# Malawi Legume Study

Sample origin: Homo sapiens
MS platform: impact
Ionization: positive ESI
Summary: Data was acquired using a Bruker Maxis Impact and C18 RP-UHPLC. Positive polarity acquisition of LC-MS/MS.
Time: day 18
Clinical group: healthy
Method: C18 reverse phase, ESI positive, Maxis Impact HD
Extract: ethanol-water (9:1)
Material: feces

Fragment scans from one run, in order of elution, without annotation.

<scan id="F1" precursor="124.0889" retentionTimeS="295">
<Mz>107.060 124.087</Mz>
<relInt>6 100</relInt>
</scan>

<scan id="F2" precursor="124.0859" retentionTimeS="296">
<Mz>84.959 124.087</Mz>
<relInt>2 100</relInt>
</scan>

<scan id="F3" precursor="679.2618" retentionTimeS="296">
<Mz>147.084 161.013 163.078 209.080 225.110 240.133 291.210 293.224 337.104 338.103 349.204 365.086 365.139 366.139 371.097 375.003 407.183 502.277 538.523 584.367 588.560 591.470 601.188 603.994 635.908 636.248 658.973 676.481</Mz>
<relInt>6 5 5 4 4 4 7 4 44 14 4 6 100 21 4 4 5 4 6 5 5 4 5 4 5 6 4 4</relInt>
</scan>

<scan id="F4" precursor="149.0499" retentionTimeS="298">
<Mz>74.932 77.039 105.033 122.019</Mz>
<relInt>28 59 100 47</relInt>
</scan>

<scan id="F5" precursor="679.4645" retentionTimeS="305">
<Mz>143.025 179.014 215.995 232.962 243.210 253.020 282.026 287.948 337.109 338.107 365.081 365.136 366.140 374.930 397.991 420.105 446.823 466.952 483.747 519.020 534.814 547.688 584.370 587.071 613.026 621.432 635.097 679.467</Mz>
<relInt>6 5 5 5 5 5 5 6 41 17 11 100 28 5 7 5 5 7 7 6 5 6 7 5 6 6 7 67</relInt>
</scan>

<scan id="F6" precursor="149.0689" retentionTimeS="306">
<Mz>105.035 108.967 115.990</Mz>
<relInt>100 21 12</relInt>
</scan>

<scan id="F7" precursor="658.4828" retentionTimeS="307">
<Mz>113.019 115.073 117.091 118.992 135.086 166.996 175.133 178.152 179.012 233.170 259.209 270.138 294.800 323.039 341.115 349.253 379.448 391.152 391.173 414.906 423.152 515.039 556.287 580.045 604.186 609.009 615.103 637.050</Mz>
<relInt>8 7 100 7 7 8 39 11 7 23 10 7 9 10 7 7 9 7 10 7 7 7 7 9 9 9 7 8</relInt>
</scan>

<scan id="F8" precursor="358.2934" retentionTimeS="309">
<Mz>85.026 96.090 105.071 121.103 128.061 133.104 135.116 147.118 149.132 161.131 163.075 169.203 176.140 177.163 184.077 185.134 187.020 215.180 229.191 235.174 247.165 275.204 276.199 321.262 339.271 341.241 356.283 358.290</Mz>
<relInt>24 17 14 23 16 26 23 35 24 29 28 16 15 21 15 15 23 24 19 15 33 19 23 23 17 19 28 100</relInt>
</scan>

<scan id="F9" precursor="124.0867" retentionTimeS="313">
<Mz>123.053 123.088 124.035 124.087</Mz>
<relInt>7 15 3 100</relInt>
</scan>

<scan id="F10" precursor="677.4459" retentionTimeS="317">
<Mz>177.026 192.066 209.010 243.102 255.971 261.151 279.749 313.116 337.105 338.016 338.122 347.036 365.133 373.089 373.848 425.089 431.173 441.335 459.318 471.185 501.323 521.735 525.322 535.486 547.034 557.906 586.955 677.445</Mz>
<relInt>7 5 5 5 10 6 5 5 37 7 9 5 81 5 5 6 6 4 6 6 5 8 5 5 5 5 5 100</relInt>
</scan>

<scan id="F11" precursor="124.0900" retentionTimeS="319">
<Mz>84.047 84.958 106.073 107.061 120.981 124.086</Mz>
<relInt>3 6 2 2 3 100</relInt>
</scan>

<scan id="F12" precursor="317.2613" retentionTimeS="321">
<Mz>98.984 105.035 111.117 119.084 121.099 126.135 141.000 149.029 149.060 150.063 151.062 151.110 169.126 171.066 171.116 179.013 187.134 191.107 193.108 201.138 227.033 244.199 254.280 263.234 279.249 281.247 299.192 302.050</Mz>
<relInt>3 21 4 4 4 3 3 4 100 16 7 6 4 5 4 5 3 3 3 4 4 3 3 3 3 4 4 4</relInt>
</scan>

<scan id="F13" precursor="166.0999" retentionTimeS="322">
<Mz>83.062 84.030 84.961 102.969 122.069 124.087 125.088 125.977 126.076 149.073</Mz>
<relInt>9 7 24 8 7 100 12 16 6 8</relInt>
</scan>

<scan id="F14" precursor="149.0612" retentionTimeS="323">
<Mz>97.008 105.034 106.040 111.935 121.965 149.059</Mz>
<relInt>4 27 4 6 3 100</relInt>
</scan>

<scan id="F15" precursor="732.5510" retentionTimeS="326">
<Mz>80.948 104.108 115.073 117.090 161.012 162.999 175.131 184.074 233.180 246.091 251.182 268.870 303.067 312.328 362.905 411.968 423.197 426.991 435.105 495.276 583.842 596.975 637.007 664.085 683.048 715.514 729.222 732.547</Mz>
<relInt>23 35 19 95 25 19 51 37 100 20 23 21 28 20 23 26 19 23 21 20 25 23 23 20 23 21 21 73</relInt>
</scan>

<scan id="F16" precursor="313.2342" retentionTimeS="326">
<Mz>79.053 81.067 105.035 116.071 121.102 149.036 149.060 193.087 212.122 215.135 216.044 217.164 234.082 247.003 296.185 297.154 300.180 313.231</Mz>
<relInt>3 2 6 3 3 11 100 2 6 2 3 3 3 3 2 2 2 22</relInt>
</scan>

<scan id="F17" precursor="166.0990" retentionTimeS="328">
<Mz>84.958 108.063 110.072 124.086 140.983 143.977 147.047 148.091 150.063 150.083 166.096</Mz>
<relInt>31 7 8 56 6 6 6 23 5 5 100</relInt>
</scan>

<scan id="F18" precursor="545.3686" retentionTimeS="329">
<Mz>81.035 125.032 146.091 198.903 220.109 224.068 249.021 265.320 290.999 299.136 311.144 351.011 369.154 375.025 377.853 382.087 383.231 471.974 481.275 483.241 511.036 517.119 525.266 532.858 538.286 542.340 543.266 545.370</Mz>
<relInt>5 4 5 4 6 5 5 4 5 5 4 5 9 7 4 5 5 6 6 5 4 6 7 7 6 6 6 100</relInt>
</scan>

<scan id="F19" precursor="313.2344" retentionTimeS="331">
<Mz>99.046 99.087 105.035 109.065 113.058 141.937 149.060 150.064 177.017 187.105 213.006 227.074 242.054 247.039 247.078 259.978 267.111 269.162 283.960 313.234</Mz>
<relInt>3 3 17 2 3 2 100 6 2 2 3 2 3 2 2 2 3 3 2 42</relInt>
</scan>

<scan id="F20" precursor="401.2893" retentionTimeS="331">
<Mz>124.038 130.987 133.057 134.865 146.002 147.114 159.112 161.012 176.898 211.072 211.116 213.154 215.143 216.059 219.125 223.204 256.042 267.936 332.948 334.205 352.053 371.086 382.336 383.334 391.204 397.662 399.311 401.287</Mz>
<relInt>5 5 6 8 7 6 5 9 6 6 4 4 4 5 4 6 4 4 5 6 6 8 6 11 4 7 39 100</relInt>
</scan>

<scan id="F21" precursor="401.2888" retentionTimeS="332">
<Mz>126.025 133.101 137.130 159.120 178.107 199.073 203.174 215.022 221.126 229.079 269.936 272.017 281.217 287.084 293.177 328.300 332.214 346.866 349.094 358.384 360.017 365.332 369.019 383.273 383.334 399.292 399.318 401.288</Mz>
<relInt>6 8 6 7 6 7 6 6 7 6 5 6 6 9 6 6 7 8 7 7 6 8 5 6 10 19 13 100</relInt>
</scan>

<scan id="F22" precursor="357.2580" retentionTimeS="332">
<Mz>105.033 127.984 147.120 149.056 163.075 173.119 175.072 194.982 197.029 240.008 284.176 287.057 289.092 312.230 323.266 326.869 341.288 350.840 355.244 355.277 357.263</Mz>
<relInt>3 5 4 3 15 4 7 4 3 3 3 4 4 3 4 4 4 5 3 4 100</relInt>
</scan>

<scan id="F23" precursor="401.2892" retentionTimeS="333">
<Mz>94.033 95.086 125.992 127.017 133.971 136.062 147.120 158.930 179.002 208.046 212.913 224.951 250.975 256.951 259.047 281.234 299.155 313.104 346.985 369.234 373.330 375.236 382.003 389.048 393.165 399.085 399.311 401.288</Mz>
<relInt>6 6 4 4 6 5 6 5 4 5 6 4 4 4 4 5 5 6 4 5 4 6 4 4 4 14 25 100</relInt>
</scan>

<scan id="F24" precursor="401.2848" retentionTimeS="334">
<Mz>88.077 101.096 184.051 220.767 236.779 252.064 263.199 276.023 277.141 314.983 326.880 332.006 333.055 339.752 341.168 356.996 359.987 367.986 371.074 373.888 378.005 382.037 385.215 399.073 399.208 399.306 399.348 401.288</Mz>
<relInt>5 7 5 6 5 6 5 4 6 5 4 5 4 4 7 8 5 5 5 6 7 6 5 6 5 20 5 100</relInt>
</scan>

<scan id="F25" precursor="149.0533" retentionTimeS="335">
<Mz>105.032 122.018 126.015 135.991 146.981</Mz>
<relInt>100 25 24 19 27</relInt>
</scan>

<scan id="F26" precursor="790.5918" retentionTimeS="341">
<Mz>117.090 157.119 166.920 175.149 184.045 184.071 194.985 195.168 209.113 215.031 223.182 233.180 234.873 272.126 297.139 325.158 368.901 412.143 426.114 459.946 462.266 465.062 605.016 701.307 727.023 729.926 769.239 790.591</Mz>
<relInt>100 33 26 27 28 39 25 25 25 29 24 28 41 32 35 35 28 24 37 26 24 40 26 26 34 25 25 53</relInt>
</scan>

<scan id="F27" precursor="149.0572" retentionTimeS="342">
<Mz>95.051 105.030 133.966 149.060</Mz>
<relInt>3 12 3 100</relInt>
</scan>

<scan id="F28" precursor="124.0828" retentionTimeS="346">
<Mz>84.056 84.960 113.967</Mz>
<relInt>83 100 91</relInt>
</scan>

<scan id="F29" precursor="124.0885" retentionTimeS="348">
<Mz>117.959 124.087</Mz>
<relInt>3 100</relInt>
</scan>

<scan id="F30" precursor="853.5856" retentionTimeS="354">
<Mz>117.092 143.130 212.115 215.108 218.982 233.074 245.011 269.100 288.919 293.031 328.921 342.203 374.991 384.426 458.984 467.134 505.279 528.355 544.921 555.554 569.152 660.071 680.853 714.090 840.153 841.431 850.403 853.595</Mz>
<relInt>12 8 6 6 10 8 8 7 6 5 7 6 8 11 7 6 7 6 6 6 8 6 6 6 6 8 9 100</relInt>
</scan>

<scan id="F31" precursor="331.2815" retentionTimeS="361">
<Mz>85.103 95.017 101.068 105.034 106.026 116.081 119.084 123.121 129.064 137.106 149.060 150.061 151.067 153.003 166.970 176.032 237.202 238.078 239.232 240.243 268.893 308.902 313.270 329.156</Mz>
<relInt>12 4 4 7 6 4 4 4 6 4 100 10 5 5 5 6 4 6 12 5 4 4 7 8</relInt>
</scan>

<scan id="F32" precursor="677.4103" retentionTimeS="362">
<Mz>159.090 183.063 243.898 245.094 249.952 256.137 267.050 301.027 311.766 322.092 337.105 337.144 338.102 364.274 365.050 365.136 366.137 423.311 534.247 538.528 539.524 543.695 580.866 599.098 620.283 627.616 631.406 677.415</Mz>
<relInt>7 8 11 7 7 14 8 7 9 10 51 11 12 8 10 100 25 8 8 36 21 9 9 9 7 7 14 76</relInt>
</scan>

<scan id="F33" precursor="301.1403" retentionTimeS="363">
<Mz>83.086 97.099 109.102 113.069 123.118 140.065 143.108 144.110 165.167 172.017 193.157 219.060 229.141 236.201 236.875 262.085 268.135 270.271 281.213 282.278 283.286 285.143 289.093 291.165 298.074 299.153 301.138</Mz>
<relInt>10 13 6 9 5 6 6 8 7 7 7 7 7 10 5 8 8 6 9 11 10 7 5 5 6 8 100</relInt>
</scan>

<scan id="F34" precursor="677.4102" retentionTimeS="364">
<Mz>133.084 147.041 159.093 184.076 225.051 295.223 312.278 317.208 337.105 339.111 363.946 365.073 365.133 366.133 382.108 392.158 414.388 417.197 430.790 468.209 509.262 538.515 585.402 615.259 631.388 653.277 675.416 677.411</Mz>
<relInt>8 10 7 7 7 8 12 7 91 8 9 8 100 25 10 8 9 8 8 8 8 10 12 8 9 9 11 77</relInt>
</scan>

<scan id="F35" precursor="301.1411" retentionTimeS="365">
<Mz>161.060 165.090 185.078 224.998 227.066 245.079 267.115 270.077 277.911 283.176 299.201 299.257 299.313 301.144</Mz>
<relInt>4 5 4 3 5 5 7 6 4 8 3 4 4 100</relInt>
</scan>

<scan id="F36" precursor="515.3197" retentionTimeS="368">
<Mz>85.032 95.084 104.103 181.986 199.032 216.066 223.029 233.083 234.183 254.044 284.028 298.023 321.273 337.084 388.080 416.236 436.011 445.103 445.224 458.190 459.253 461.218 477.012 478.330 512.332 513.297 513.809 515.319</Mz>
<relInt>3 3 6 2 3 2 3 2 3 2 3 3 2 3 3 2 4 2 3 3 23 3 2 5 7 2 4 100</relInt>
</scan>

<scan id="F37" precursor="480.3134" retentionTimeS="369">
<Mz>88.053 100.074 117.001 124.938 135.113 145.102 216.060 227.193 268.218 285.247 337.104 337.279 339.172 339.291 340.292 341.169 343.998 353.152 357.238 419.194 419.264 433.245 435.245 457.208 461.278 462.308 477.274 480.307</Mz>
<relInt>11 8 10 12 7 7 8 10 9 10 22 16 7 100 20 7 8 9 10 7 23 13 8 8 8 10 12 56</relInt>
</scan>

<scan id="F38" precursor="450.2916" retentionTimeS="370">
<Mz>83.047 93.068 135.079 139.058 140.064 172.055 178.049 205.108 234.048 239.244 259.049 278.281 278.313 279.289 283.169 311.255 313.275 315.766 337.240 376.257 380.747 387.322 393.236 433.270 433.327 435.171 436.237 436.289</Mz>
<relInt>9 8 8 9 7 9 10 8 9 10 7 24 10 11 8 12 100 9 15 9 12 10 14 9 10 7 8 35</relInt>
</scan>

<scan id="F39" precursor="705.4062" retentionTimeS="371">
<Mz>136.935 163.065 184.072 233.095 247.242 277.084 282.906 301.087 336.980 360.301 365.126 366.250 368.229 376.132 388.193 409.037 415.996 448.336 472.058 514.061 518.334 543.334 603.277 605.436 702.138 702.534 703.367 705.406</Mz>
<relInt>5 5 17 4 4 3 3 4 4 4 5 4 4 4 4 3 4 4 5 4 4 7 3 4 4 4 4 100</relInt>
</scan>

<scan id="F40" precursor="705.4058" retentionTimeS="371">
<Mz>124.050 169.083 184.072 223.997 232.114 265.224 297.939 309.139 342.317 344.896 364.143 364.994 406.986 457.063 459.247 487.160 488.858 500.246 529.332 543.338 544.362 564.862 578.227 644.017 646.009 703.520 703.565 705.407</Mz>
<relInt>4 3 18 3 4 4 3 4 3 5 4 3 3 4 3 3 4 7 3 11 3 3 4 4 3 3 7 100</relInt>
</scan>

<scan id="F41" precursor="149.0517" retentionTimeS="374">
<Mz>105.034 106.050 108.057 113.943 133.083</Mz>
<relInt>100 6 9 9 9</relInt>
</scan>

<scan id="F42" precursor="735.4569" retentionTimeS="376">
<Mz>87.044 138.057 147.114 184.073 244.955 258.991 260.018 270.120 288.922 294.983 307.152 307.931 335.038 392.740 443.995 464.177 470.136 492.470 631.403 643.447 659.020 659.183 675.010 689.437 690.447 731.239 731.515 735.455</Mz>
<relInt>11 9 8 25 7 6 6 9 6 6 6 7 7 7 8 6 9 9 20 6 6 8 6 9 10 8 7 100</relInt>
</scan>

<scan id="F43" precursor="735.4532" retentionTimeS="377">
<Mz>104.107 119.089 152.068 164.931 184.073 202.038 223.150 225.111 233.225 238.165 240.052 250.006 266.288 305.133 317.177 430.255 505.200 573.302 601.407 653.157 664.055 665.393 689.456 731.497 732.509 733.398 733.539 735.455</Mz>
<relInt>6 7 6 6 30 6 6 7 8 6 9 9 6 8 10 8 7 7 6 7 6 6 18 16 16 6 10 100</relInt>
</scan>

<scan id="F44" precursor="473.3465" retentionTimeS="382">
<Mz>104.012 121.090 133.082 173.024 175.016 175.120 186.098 199.097 200.198 201.012 244.154 245.035 301.074 310.075 313.280 337.110 339.218 345.242 367.331 388.226 393.053 404.098 414.236 416.949 440.125 454.303 466.093 473.345</Mz>
<relInt>5 5 5 5 4 5 5 7 5 4 5 4 4 6 6 6 4 16 5 5 4 6 6 5 4 4 6 100</relInt>
</scan>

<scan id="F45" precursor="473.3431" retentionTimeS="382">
<Mz>102.100 117.091 145.997 172.976 173.100 175.124 214.963 223.169 236.957 266.274 275.076 297.135 329.106 329.289 364.128 367.155 385.238 391.775 398.260 408.210 425.781 433.223 433.251 442.171 471.219 471.260 471.326 473.348</Mz>
<relInt>6 5 5 4 4 6 5 4 5 6 5 5 5 5 5 4 6 6 5 7 7 9 6 6 4 5 12 100</relInt>
</scan>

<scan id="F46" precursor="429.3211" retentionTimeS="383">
<Mz>80.949 109.102 123.116 129.032 151.073 162.049 177.162 179.038 194.859 205.125 229.152 240.907 280.263 283.257 297.233 323.077 326.953 340.925 345.918 355.190 373.383 386.195 404.975 407.068 411.333 420.248 427.305 429.320</Mz>
<relInt>7 6 8 6 7 8 9 7 15 7 8 7 5 6 11 7 9 10 5 8 7 12 5 8 6 9 7 100</relInt>
</scan>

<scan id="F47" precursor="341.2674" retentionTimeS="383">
<Mz>75.045 86.087 95.085 105.033 132.932 163.048 163.075 183.050 226.086 231.092 237.085 237.974 244.079 254.944 339.113 341.268</Mz>
<relInt>10 7 11 20 8 12 100 8 10 7 5 11 8 7 40 77</relInt>
</scan>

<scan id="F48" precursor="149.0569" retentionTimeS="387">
<Mz>105.034 130.087 149.060</Mz>
<relInt>17 6 100</relInt>
</scan>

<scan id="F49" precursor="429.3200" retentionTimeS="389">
<Mz>97.033 120.958 125.063 130.059 165.035 165.086 170.093 251.063 267.065 268.048 274.061 279.198 305.296 311.277 313.132 315.173 317.187 320.181 343.219 343.739 346.337 351.166 371.126 386.308 413.303 417.319 427.354 429.320</Mz>
<relInt>8 10 6 5 4 5 4 4 5 5 5 4 5 7 5 5 6 4 10 6 4 7 7 5 7 10 4 100</relInt>
</scan>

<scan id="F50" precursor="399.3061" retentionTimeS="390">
<Mz>85.027 99.989 134.046 149.935 241.035 248.918 260.092 263.199 267.001 267.129 281.975 287.185 307.040 318.206 321.989 324.165 328.916 333.167 337.104 339.193 351.196 352.976 355.104 379.329 381.310 384.171 397.218 399.309</Mz>
<relInt>15 4 6 6 3 4 4 7 4 4 6 3 4 3 5 3 7 5 4 6 7 4 4 5 4 5 5 100</relInt>
</scan>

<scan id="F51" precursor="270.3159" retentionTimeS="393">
<Mz>95.045 99.085 101.059 124.089 125.136 135.009 149.027 172.090 234.230 249.004 254.988 261.123 270.313</Mz>
<relInt>4 6 4 9 4 10 4 6 6 5 5 7 100</relInt>
</scan>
